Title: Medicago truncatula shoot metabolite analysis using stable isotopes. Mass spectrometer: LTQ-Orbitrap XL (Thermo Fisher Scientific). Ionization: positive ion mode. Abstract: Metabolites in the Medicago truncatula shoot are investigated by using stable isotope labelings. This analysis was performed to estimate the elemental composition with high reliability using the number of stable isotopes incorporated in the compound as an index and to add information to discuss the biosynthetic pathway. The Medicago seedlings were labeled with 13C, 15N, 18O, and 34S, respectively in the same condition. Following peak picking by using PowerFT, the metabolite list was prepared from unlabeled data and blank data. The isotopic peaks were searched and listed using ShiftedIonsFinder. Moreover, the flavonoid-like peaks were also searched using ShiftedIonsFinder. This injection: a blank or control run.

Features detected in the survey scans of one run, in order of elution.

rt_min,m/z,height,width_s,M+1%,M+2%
7.23,184.986,4.1e4,24,-,-
7.23,135.102,3.3e4,228,-,-
7.23,190.029,3.1e4,36,-,-
7.23,213.018,2.4e4,24,-,-
7.23,193.086,2.2e4,92,-,-
7.23,196.085,2.1e4,65,-,-
7.23,117.091,1.8e4,321,-,-
7.23,149.953,1.6e4,43,-,-
7.23,124.039,1.5e4,459,-,-
7.23,244.191,1.5e4,150,-,-
7.23,127.075,1.4e4,152,-,-
7.23,284.295,1.3e4,294,-,-
7.23,186.007,1.3e4,63,-,-
7.23,181.029,1.3e4,22,-,-
7.23,138.031,1.2e4,34,-,-
7.23,288.181,1.2e4,202,-,-
7.23,227.128,1.1e4,299,-,-
7.23,143.070,1.1e4,138,-,-
7.23,227.164,1.1e4,51,-,-
7.23,260.222,9.8e3,97,-,-
7.23,113.023,9.2e3,22,-,-
7.23,178.964,9.2e3,10,-,-
7.27,123.003,3.3e4,36,-,-
7.27,151.035,3.3e4,36,-,-
7.27,129.979,1.7e4,477,-,-
7.27,198.985,1.7e4,34,-,-
7.27,195.091,1.6e4,58,-,-
7.27,205.086,1.6e4,566,-,-
7.27,156.138,1.3e4,146,-,-
7.27,190.979,9.7e3,17,-,-
7.27,304.212,9.3e3,29,-,-
7.27,274.165,8.9e3,224,-,-
7.31,185.117,1.7e4,280,-,-
7.31,186.981,1.7e4,26,-,-
7.31,200.184,1.4e4,97,-,-
7.35,205.012,2.5e4,29,-,-
7.35,195.026,2.1e4,31,-,-
7.35,195.084,2.0e4,34,-,-
7.35,140.962,1.7e4,26,-,-
7.35,102.128,1.7e4,31,-,-
7.35,132.102,1.4e4,60,-,-
7.35,125.988,1.4e4,17,-,-
7.35,271.135,1.2e4,36,-,-
7.35,231.159,1.1e4,76,-,-
7.35,272.186,1.0e4,167,-,-
7.35,171.152,9.8e3,10,-,-
7.35,148.060,9.8e3,29,-,-
7.39,216.207,2.2e4,381,-,-
7.39,142.123,1.9e4,151,-,-
7.39,284.018,1.4e4,220,-,-
7.39,314.269,1.4e4,107,-,-
7.39,316.285,1.1e4,97,-,-
7.43,324.217,3.7e4,478,-,-
7.43,388.342,3.2e4,763,29,-
7.43,158.012,2.9e4,29,-,-
7.43,238.201,2.8e4,310,-,-
7.43,202.014,9.9e3,36,-,-
7.43,273.955,9.1e3,56,-,-
7.47,232.154,3.8e4,307,-,-
7.47,210.964,3.0e4,41,-,-
7.47,282.905,2.5e4,159,-,-
7.47,290.196,1.9e4,90,-,-
7.47,213.149,1.6e4,181,-,-
7.47,288.922,1.6e4,68,-,-
7.47,160.987,1.5e4,338,-,-
7.47,294.206,1.4e4,444,-,-
7.47,140.002,1.4e4,46,-,-
7.47,272.934,1.3e4,49,-,-
7.47,280.163,1.3e4,598,-,-
7.47,296.243,1.2e4,253,-,-
7.47,332.207,1.1e4,238,-,-
7.47,209.946,1.1e4,56,-,-
7.47,227.954,1.1e4,36,-,-
7.47,278.233,1.0e4,307,-,-
7.47,175.003,1.0e4,34,-,-
7.47,192.944,9.2e3,56,-,-
7.47,299.895,9.1e3,113,-,-
7.51,252.217,3.7e4,288,-,-
7.51,192.043,1.9e4,34,-,-
7.51,237.925,1.8e4,83,-,-
7.51,266.233,1.8e4,231,-,-
7.51,230.175,1.6e4,251,-,-
7.51,210.054,1.2e4,31,-,-
7.51,167.053,1.2e4,43,-,-
7.51,241.050,1.1e4,31,-,-
7.51,168.983,1.1e4,29,-,-
7.51,141.114,1.0e4,171,-,-
7.51,111.020,9.6e3,53,-,-
7.51,130.008,9.4e3,76,-,-
7.51,141.014,9.2e3,56,-,-
7.51,196.002,8.9e3,41,-,-
7.55,328.321,3.0e4,407,-,-
7.55,524.265,2.1e4,39,-,-
7.55,540.260,2.0e4,12,-,-
7.55,214.012,1.6e4,39,-,-
7.55,282.021,1.5e4,188,-,-
7.55,284.186,1.1e4,107,-,-
7.55,194.139,1.1e4,199,-,-
7.55,318.228,1.0e4,97,-,-
7.59,417.377,3.3e4,571,-,-
